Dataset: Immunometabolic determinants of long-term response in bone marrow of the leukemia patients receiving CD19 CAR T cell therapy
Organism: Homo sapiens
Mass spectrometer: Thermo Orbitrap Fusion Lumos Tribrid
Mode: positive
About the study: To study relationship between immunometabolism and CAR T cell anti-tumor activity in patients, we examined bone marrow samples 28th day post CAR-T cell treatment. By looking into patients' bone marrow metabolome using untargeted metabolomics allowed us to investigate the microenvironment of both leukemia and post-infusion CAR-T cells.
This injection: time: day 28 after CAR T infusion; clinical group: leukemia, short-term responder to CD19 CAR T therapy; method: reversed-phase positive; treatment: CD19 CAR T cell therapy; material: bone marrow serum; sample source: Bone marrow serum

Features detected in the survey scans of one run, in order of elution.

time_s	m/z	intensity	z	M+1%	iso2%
59	463.0266	1.9e6	-	-	-
59	1126.7616	1.9e6	-	-	-
59	922.8821	1.8e6	-	-	-
59	616.8564	1.7e6	-	-	-
59	684.9259	1.7e6	-	-	-
59	980.1374	1.7e6	-	-	-
59	820.9009	1.6e6	-	-	-
59	929.4876	1.6e6	3	144	-
59	1382.7349	1.5e6	-	-	-
59	1322.7362	1.5e6	-	-	-
59	100.7582	1.4e6	-	-	-
59	1043.1329	1.4e6	-	-	-
59	1092.7683	1.3e6	-	-	-
59	135.0028	1.3e6	-	-	-
59	938.9381	1.1e6	-	-	-
59	753.3327	1.1e6	-	-	-
59	540.8863	1.1e6	-	-	-
59	259.0641	1.0e6	-	-	-
60	310.9131	3.4e6	-	-	-
60	244.9236	1.9e6	-	-	-
61	833.8239	6.3e6	-	-	-
61	561.8744	6.3e6	-	-	-
61	901.8112	5.8e6	-	-	-
61	174.9381	3.1e6	-	-	-
61	802.8019	2.5e6	-	-	-
61	258.8994	1.2e6	-	-	-
61	178.2915	1.1e6	-	-	-
61	200.0406	4.1e6	-	-	-
61	178.0588	2.4e6	-	-	-
61	197.1009	2.3e6	-	-	-
61	257.1624	1.5e6	-	-	-
61	201.0733	1.1e6	-	-	-
62	219.0830	4.7e6	-	-	-
62	150.0138	3.0e6	-	-	-
62	188.1394	1.8e6	-	-	-
62	156.0768	7.0e6	-	-	-
62	248.9989	3.3e6	-	-	-
62	151.0477	2.7e6	-	-	-
62	142.9480	2.6e6	-	-	-
62	169.9857	2.1e6	-	-	-
62	207.0142	1.6e6	-	-	-
62	222.8886	1.5e6	-	-	-
62	155.0427	1.3e6	-	-	-
63	496.8394	9.3e5	-	-	-
63	492.8453	9.1e5	-	-	-
63	192.0241	3.8e6	-	-	-
63	164.0291	3.3e6	-	-	-
63	214.0060	3.2e6	-	-	-
63	271.9646	2.0e6	-	-	-
63	494.8414	1.5e6	-	-	-
63	143.9879	1.4e6	-	-	-
63	126.0218	1.1e6	-	-	-
64	261.0109	5.9e6	1	8	36
64	219.0264	3.4e6	1	5	7
64	170.0421	3.2e6	-	-	-
64	318.9696	3.1e6	1	9	73
64	198.0847	2.2e6	-	-	-
64	378.9251	2.2e6	1	9	30
64	376.9280	2.1e6	-	-	-
64	176.1028	2.1e6	-	-	-
64	145.0493	1.7e6	-	-	-
64	227.1249	1.6e6	-	-	-
64	127.0388	1.4e6	-	-	-
64	225.0344	8.9e5	-	-	-
64	333.9647	8.8e5	-	-	-
64	258.1098	5.4e6	1	9	-
64	325.1125	2.4e6	1	19	-
64	499.0327	1.9e6	1	14	66
64	280.0916	1.9e6	-	-	-
64	261.0367	1.7e6	-	-	-
64	159.0763	1.5e6	-	-	-
64	441.0742	1.4e6	1	22	31
64	316.1112	1.0e6	-	-	-
64	198.0970	9.5e5	-	-	-
65	323.0112	3.6e6	1	9	-
66	140.0680	3.0e6	-	-	-
66	309.1292	1.9e6	1	13	-
66	380.9697	1.3e6	-	-	-
66	274.0895	9.3e5	-	-	-
66	252.1076	9.1e5	-	-	-
66	121.0718	8.7e5	-	-	-
66	129.0657	3.6e6	-	-	-
66	203.1500	2.6e6	1	11	-
66	331.1111	9.3e5	-	-	-
67	142.9480	3.2e6	-	-	-
67	423.0642	2.6e6	1	14	31
67	116.0705	3.7e6	-	-	-
67	485.0641	1.2e6	1	12	-
69	276.1189	1.1e6	-	-	-
69	160.0345	1.5e6	-	-	-
70	585.1168	1.7e6	1	23	33
70	187.0578	3.9e6	-	-	-
71	355.0698	5.5e6	-	-	-
71	367.9912	3.7e6	1	13	-
71	381.9860	1.8e6	-	-	-
71	389.9733	1.8e6	-	-	-
71	324.0014	1.2e6	-	-	-
71	457.0205	9.3e5	-	-	-
71	339.9961	8.8e5	-	-	-
72	246.0908	4.1e6	-	-	-
